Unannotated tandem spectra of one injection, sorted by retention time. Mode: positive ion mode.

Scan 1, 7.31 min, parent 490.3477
89.059;7 133.085;12 144.076;2 166.090;3 171.137;3 188.103;2 239.234;2 255.230;3 283.263;100 284.267;18 488.299;7 488.794;6

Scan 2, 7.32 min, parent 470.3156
81.067;2 89.059;10 95.086;2 121.101;2 123.114;4 125.130;4 131.067;2 133.083;9 135.116;4 173.085;3 177.110;6 188.095;3 189.163;2 239.235;8 240.239;4 254.151;3 271.253;3 273.215;2 283.263;100 284.265;19 285.267;3 333.193;3 344.330;3 351.215;4 404.361;2 421.237;3 467.894;2 470.320;4

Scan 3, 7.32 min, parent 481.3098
89.059;16 133.085;21 175.095;4 177.112;7 221.141;4 239.234;3 283.263;100 284.267;13 481.308;77

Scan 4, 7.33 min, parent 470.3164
81.067;3 85.100;3 89.058;9 133.085;6 188.103;4 210.116;3 239.237;8 283.262;100 284.267;19 285.270;3 437.232;3 470.314;4

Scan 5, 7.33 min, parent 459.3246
87.045;3 89.059;17 90.064;3 95.084;4 124.080;3 131.070;4 133.085;21 155.101;2 177.110;9 199.120;2 221.136;3 239.238;3 265.162;3 283.262;100 284.265;17 285.270;2 327.202;2 457.271;3 457.344;4

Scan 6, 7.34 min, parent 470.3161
89.059;7 113.132;3 133.086;11 144.079;3 151.145;2 166.090;4 177.111;5 177.163;2 188.101;3 210.113;3 232.134;3 239.235;7 283.262;100 284.266;26 411.335;2 470.317;7

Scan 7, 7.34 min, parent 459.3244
87.045;2 89.059;17 95.083;4 133.085;20 155.100;5 177.112;6 199.124;2 221.138;7 283.262;100 284.265;17 285.269;2 307.260;3 457.339;4

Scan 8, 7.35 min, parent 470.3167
89.059;6 109.103;3 133.084;4 166.089;3 188.103;7 210.115;3 239.239;7 240.240;2 283.262;100 284.267;23 351.197;3 470.316;5

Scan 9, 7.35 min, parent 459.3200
85.101;3 87.045;2 89.059;23 90.061;3 95.084;5 123.115;3 133.084;24 155.094;2 177.114;9 221.137;3 239.235;3 265.169;2 283.263;100 284.264;19 310.312;3

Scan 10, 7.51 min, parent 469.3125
86.100;3 133.089;5 158.091;3 163.150;3 170.967;4 184.067;2 203.174;3 225.182;3 283.255;9 285.269;3 289.155;2 289.285;5 302.855;2 385.353;5 396.314;2 415.347;3 425.292;2 426.324;3 448.431;4 449.340;3 467.363;3 467.502;3 469.316;100

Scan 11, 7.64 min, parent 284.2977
133.084;69 137.135;79 153.127;46 207.139;72 219.213;64 226.222;51 240.883;100 247.161;44 282.279;41

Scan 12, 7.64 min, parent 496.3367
85.099;49 89.058;96 95.085;22 98.981;21 115.077;22 118.090;27 133.084;78 146.094;32 166.083;54 175.138;27 177.110;83 183.212;52 207.139;21 210.115;22 212.170;23 222.142;23 227.201;26 232.137;21 233.174;46 255.230;23 283.171;24 283.260;74 320.185;22 322.235;31 350.311;27 463.324;28 494.564;97 496.332;100

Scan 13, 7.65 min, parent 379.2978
89.060;11 98.983;100 100.988;9 111.095;8 116.993;24 133.084;18 137.069;7 179.093;7 189.961;5 211.108;10 227.195;9 239.150;9 240.141;7 321.159;7 321.294;10 377.287;6 377.718;7

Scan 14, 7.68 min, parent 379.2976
86.091;8 98.958;8 98.983;100 137.048;10 163.111;5 209.095;6 213.164;8 227.171;5 239.106;5 239.143;11 241.168;5 259.243;5 377.166;6 377.211;7 377.286;4

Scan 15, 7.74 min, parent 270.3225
85.101;100 143.086;44 254.205;63 254.249;67

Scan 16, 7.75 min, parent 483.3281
87.040;6 93.068;4 98.982;3 133.097;5 145.957;3 155.101;4 177.115;6 182.058;5 195.136;3 197.026;4 219.209;4 227.200;3 233.178;4 255.152;4 297.283;3 332.149;4 339.326;3 351.198;9 359.386;6 377.343;3 386.296;6 410.342;3 425.185;4 435.176;3 480.294;4 480.524;5 480.567;5 481.352;100

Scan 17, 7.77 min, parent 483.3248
89.059;6 95.084;4 163.149;4 184.073;4 191.182;3 193.191;3 203.186;4 255.215;3 284.261;3 307.177;7 308.196;3 362.316;4 366.308;4 421.224;6 432.169;6 435.926;3 441.227;3 451.449;3 463.397;3 474.675;3 476.298;5 480.419;5 481.258;5 481.349;100

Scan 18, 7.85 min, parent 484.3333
87.042;7 89.057;9 95.083;5 99.081;3 133.087;3 144.078;6 166.086;3 171.137;10 173.148;3 177.109;7 184.102;4 210.116;4 227.198;4 253.078;4 267.268;4 286.691;3 311.293;100 312.293;8 313.282;3 340.217;3 346.192;3 377.221;4 474.123;3 481.301;3 481.342;5 482.262;5 482.329;4 482.364;4

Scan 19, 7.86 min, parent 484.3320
95.088;6 107.073;5 123.117;4 133.084;10 143.065;3 153.098;3 166.088;4 172.147;3 173.135;3 173.156;4 188.104;6 217.158;3 227.196;6 267.267;3 268.278;3 272.199;3 311.294;100 312.246;4 312.297;21 313.308;4 333.186;3 351.202;7 377.205;5 412.114;3 415.260;3 423.146;4 427.298;3 482.348;4

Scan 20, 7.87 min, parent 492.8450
85.100;2 89.060;17 90.063;3 117.090;2 131.068;5 133.086;22 146.094;2 177.112;12 199.128;2 219.120;2 221.138;7 297.279;5 298.277;2 311.294;100 312.298;19 313.300;3 459.279;3

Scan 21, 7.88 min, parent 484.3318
81.072;3 85.101;3 89.060;7 95.086;9 109.100;2 133.083;5 134.087;2 166.093;3 177.112;6 188.101;4 267.265;4 268.266;3 311.294;100 312.296;21

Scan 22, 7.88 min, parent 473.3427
83.084;2 87.043;3 89.059;32 90.064;3 95.085;3 102.069;3 107.069;3 115.107;2 117.091;3 124.082;3 133.085;24 134.092;4 155.101;2 171.138;3 175.099;3 177.115;10 221.139;3 227.201;4 311.231;2 311.295;100 312.296;23 313.295;2 459.299;2 471.330;2

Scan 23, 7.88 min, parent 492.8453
89.059;12 95.086;4 133.085;18 177.113;8 221.137;4 267.268;3 311.294;100 312.297;20 313.301;3

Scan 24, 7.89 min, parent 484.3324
81.031;2 83.085;2 85.100;3 89.060;4 95.085;3 115.111;5 117.088;3 123.115;2 133.085;9 137.133;3 144.076;9 166.091;3 188.105;5 210.117;3 221.133;2 232.134;3 249.258;3 265.163;2 267.267;8 268.271;5 311.296;100 312.297;22 313.274;3 313.303;3 351.201;4 481.268;2 481.362;4

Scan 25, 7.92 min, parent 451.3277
80.055;2 83.084;3 85.100;4 89.058;29 90.063;4 95.083;4 97.102;3 116.992;3 124.080;2 131.070;3 133.085;31 134.088;4 171.136;5 175.097;2 177.114;14 183.170;4 199.126;5 221.139;12 223.189;2 227.201;7 266.164;3 268.272;3 311.294;100 311.826;2 312.297;28 313.303;3 333.175;3 371.230;3

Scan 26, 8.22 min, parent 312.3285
81.068;40 149.099;60 200.152;62 252.176;100 256.216;67 310.332;57

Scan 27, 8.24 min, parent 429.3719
119.087;9 135.082;10 163.114;10 165.094;28 166.100;8 175.101;6 177.088;7 177.124;7 189.128;7 190.071;6 191.107;14 205.119;25 207.140;11 212.815;10 215.145;8 219.136;7 235.158;9 271.214;11 278.294;9 303.748;6 311.291;15 317.248;7 324.297;6 402.357;7 412.276;9 427.272;8 427.311;18 429.375;100

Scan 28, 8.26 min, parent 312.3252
81.069;11 135.115;7 151.110;5 151.147;7 271.227;5 294.189;5 295.170;7 295.263;4 312.327;100

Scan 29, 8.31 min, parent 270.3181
128.070;6 137.100;6 251.166;4 252.201;7 253.181;5 270.317;100

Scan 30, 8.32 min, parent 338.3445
83.082;7 98.094;9 100.075;7 111.116;6 125.134;16 128.142;7 135.114;8 142.122;7 143.094;7 153.125;8 156.135;5 158.076;5 184.178;7 186.882;9 212.122;5 212.202;6 254.886;5 291.887;6 335.879;5 338.343;100

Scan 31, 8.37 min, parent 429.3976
83.086;3 85.028;3 97.098;3 100.014;3 109.079;4 109.101;100 113.128;4 127.111;26 135.119;3 147.117;3 149.086;4 175.111;3 183.079;3 195.010;3 196.083;5 213.001;3 220.137;3 227.037;3 255.226;3 267.266;3 324.065;3 393.378;11 394.381;4 397.250;4 411.383;14 423.262;4 427.302;10 427.358;9

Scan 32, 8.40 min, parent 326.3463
97.102;31 237.230;10 268.302;10 278.892;15 284.293;100 285.295;17 310.305;9 324.007;8 324.329;26

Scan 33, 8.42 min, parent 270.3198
155.068;78 171.064;85 175.070;100

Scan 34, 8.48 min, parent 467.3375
93.069;11 95.082;20 109.096;7 111.117;10 118.997;11 127.106;11 175.046;6 197.219;10 209.017;8 211.017;8 227.197;18 242.283;7 299.275;11 311.306;7 323.020;8 351.182;8 361.203;9 421.337;8 427.354;7 432.354;12 447.380;7 448.419;8 452.251;6 467.334;100

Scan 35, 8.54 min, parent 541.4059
87.044;5 134.065;4 135.096;5 143.027;4 175.132;6 182.104;4 197.047;4 199.134;4 207.030;4 213.078;4 255.098;5 257.097;4 265.264;4 282.281;7 283.261;25 284.262;5 297.286;6 306.276;5 481.428;4 538.400;6 538.500;5 538.542;7 538.588;4 539.266;6 539.343;6 539.423;5 539.469;4 541.407;100

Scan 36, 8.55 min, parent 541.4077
81.032;6 87.041;5 110.103;2 117.074;3 117.092;3 123.113;2 145.035;3 165.103;4 183.173;2 215.128;3 257.264;4 261.169;4 282.271;3 283.290;3 284.269;4 299.321;3 311.309;3 351.720;3 377.273;2 449.692;4 485.240;3 487.328;3 521.444;2 538.486;4 538.848;3 539.414;5 539.535;5 541.408;100

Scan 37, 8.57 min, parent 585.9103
81.030;5 85.101;5 89.064;6 117.053;6 117.089;19 121.102;5 133.085;7 172.097;5 173.152;7 175.101;5 175.136;8 183.175;6 184.996;6 186.130;5 227.201;100 228.206;16 233.179;5 243.203;5 274.939;5 283.264;5 309.275;10 323.220;6 363.277;5 543.079;5 577.897;7 582.919;6 583.425;5 585.906;24

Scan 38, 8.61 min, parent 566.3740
89.059;5 117.060;4 123.114;5 183.172;6 199.167;5 200.108;4 227.201;62 228.205;5 244.163;4 255.234;8 256.236;5 262.197;4 282.277;11 283.264;5 302.708;4 310.308;5 311.300;8 312.290;5 373.671;4 398.265;4 464.803;7 532.885;5 545.403;4 563.353;5 563.521;4 563.901;7 564.371;6 566.375;100

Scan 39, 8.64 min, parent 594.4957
86.059;4 89.060;14 101.062;5 115.111;6 116.112;4 117.087;7 133.084;5 154.105;3 173.150;5 175.094;3 177.114;4 199.172;4 200.131;6 227.193;5 307.248;3 310.307;7 311.288;7 339.260;4 339.326;100 340.326;18 381.344;4 500.205;3 577.459;9 577.494;9 578.459;8 589.912;3 591.354;3 594.489;13

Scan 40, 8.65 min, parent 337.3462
85.101;15 87.047;20 95.089;24 97.100;13 99.105;12 101.097;10 107.044;19 138.120;20 155.977;13 222.898;12 248.054;13 270.308;17 273.050;12 277.136;10 279.307;15 303.302;12 321.320;22 335.240;21 337.348;100

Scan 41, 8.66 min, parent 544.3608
81.032;7 88.048;4 99.080;6 115.081;5 117.090;12 123.118;5 133.090;5 137.105;6 144.097;5 162.911;5 163.146;5 171.141;8 175.121;5 177.107;11 178.123;6 183.169;7 187.125;7 215.082;7 227.197;27 244.161;5 249.244;5 283.272;14 327.288;7 339.322;6 345.689;6 525.281;5 541.374;12 544.360;100

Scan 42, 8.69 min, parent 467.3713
113.130;8 125.099;11 172.124;6 199.139;10 205.106;8 227.204;11 239.143;6 302.045;7 313.706;8 326.275;7 337.290;6 351.202;7 382.202;7 421.349;11 426.340;5 429.016;6 452.365;5 464.518;7 465.191;11 467.373;100

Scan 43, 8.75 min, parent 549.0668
97.103;25 117.092;51 151.031;22 162.088;19 166.124;20 171.135;18 173.131;27 175.133;36 176.136;22 181.952;22 187.031;17 199.168;55 200.189;17 227.198;54 233.177;28 253.211;16 262.245;27 263.204;22 296.254;31 298.344;17 309.226;16 311.294;100 321.233;16 397.302;19 509.557;19 534.478;23 546.313;19 546.395;30

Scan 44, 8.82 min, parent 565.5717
89.060;9 115.111;9 117.090;41 125.001;9 160.110;11 176.133;10 178.161;10 233.174;9 244.169;9 255.220;9 281.292;16 282.282;100 283.294;27 300.302;12 310.311;95 311.311;29 327.340;19 342.239;12 363.272;9 371.229;13 429.307;16 487.823;9 496.343;10 525.888;12 562.327;16 563.280;10 563.371;14 565.566;88

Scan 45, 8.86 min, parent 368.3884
141.074;11 144.140;14 256.263;20 285.294;9 355.068;8 366.367;5 368.391;100

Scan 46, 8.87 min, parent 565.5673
81.032;4 97.097;2 108.087;3 115.072;3 117.087;4 133.065;2 151.131;3 175.076;2 233.173;4 247.831;5 273.186;2 281.294;18 282.136;2 282.279;82 283.282;26 299.305;25 309.325;8 310.309;67 311.309;18 312.318;5 327.335;11 371.244;3 467.314;3 562.356;5 563.337;3 563.380;3 563.480;3 565.569;100

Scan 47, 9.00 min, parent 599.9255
81.032;20 87.042;39 89.058;12 133.086;14 175.131;11 203.126;18 214.136;11 215.142;16 219.201;13 227.201;60 236.151;11 255.232;100 256.238;13 280.262;11 284.805;11 296.270;11 324.206;31 326.268;11 355.252;14 376.256;11 397.273;12 466.784;13 527.468;14 592.400;20 597.427;18 597.595;15 597.954;16 599.921;25

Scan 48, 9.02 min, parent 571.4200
81.029;13 99.082;14 108.086;19 117.090;100 118.095;8 146.112;18 166.124;11 175.134;64 221.154;7 227.204;10 233.168;8 234.175;8 235.186;7 239.240;5 247.154;6 283.277;6 284.293;9 285.288;7 291.215;9 312.315;12 323.275;8 331.219;5 379.782;5 407.301;7 417.276;6 568.580;25 569.439;6 571.427;28

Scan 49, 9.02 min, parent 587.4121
81.068;23 85.026;21 98.109;19 111.119;19 133.082;19 147.054;23 161.113;21 175.132;38 176.135;16 195.148;17 207.098;19 255.228;42 274.188;27 277.153;21 283.251;17 284.265;28 300.287;17 311.284;21 330.250;25 409.746;19 421.119;17 494.377;19 498.184;17 578.239;21 584.902;23 585.384;19 585.478;100 585.883;18

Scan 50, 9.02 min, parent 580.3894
117.091;57 133.088;10 164.149;6 173.115;8 175.137;10 179.069;6 211.247;8 227.199;31 228.190;9 233.171;11 244.160;6 245.022;6 247.837;6 255.234;16 256.232;8 282.241;7 313.374;11 324.288;12 369.237;6 372.225;7 389.257;7 429.279;7 532.006;6 538.252;7 559.476;6 577.911;7 578.421;10 580.390;100

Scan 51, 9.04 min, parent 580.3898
81.031;14 117.092;21 175.130;10 215.141;9 227.201;29 247.827;5 255.230;14 256.235;6 279.232;6 297.288;5 297.336;6 301.693;5 317.241;6 331.729;11 367.255;5 403.840;6 429.278;5 465.343;7 528.970;6 543.465;5 561.481;8 562.505;6 564.528;5 580.392;100

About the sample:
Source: Homo sapiens
Acquired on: maXis impact HD
Study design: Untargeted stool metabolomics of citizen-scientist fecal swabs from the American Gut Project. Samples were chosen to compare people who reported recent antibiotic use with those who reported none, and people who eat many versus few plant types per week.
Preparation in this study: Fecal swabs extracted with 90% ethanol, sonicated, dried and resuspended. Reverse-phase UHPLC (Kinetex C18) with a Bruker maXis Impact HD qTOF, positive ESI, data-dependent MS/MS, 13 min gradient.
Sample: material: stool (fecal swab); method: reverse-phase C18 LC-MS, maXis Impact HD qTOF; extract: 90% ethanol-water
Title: American Gut Phase 1 - Metabolomics
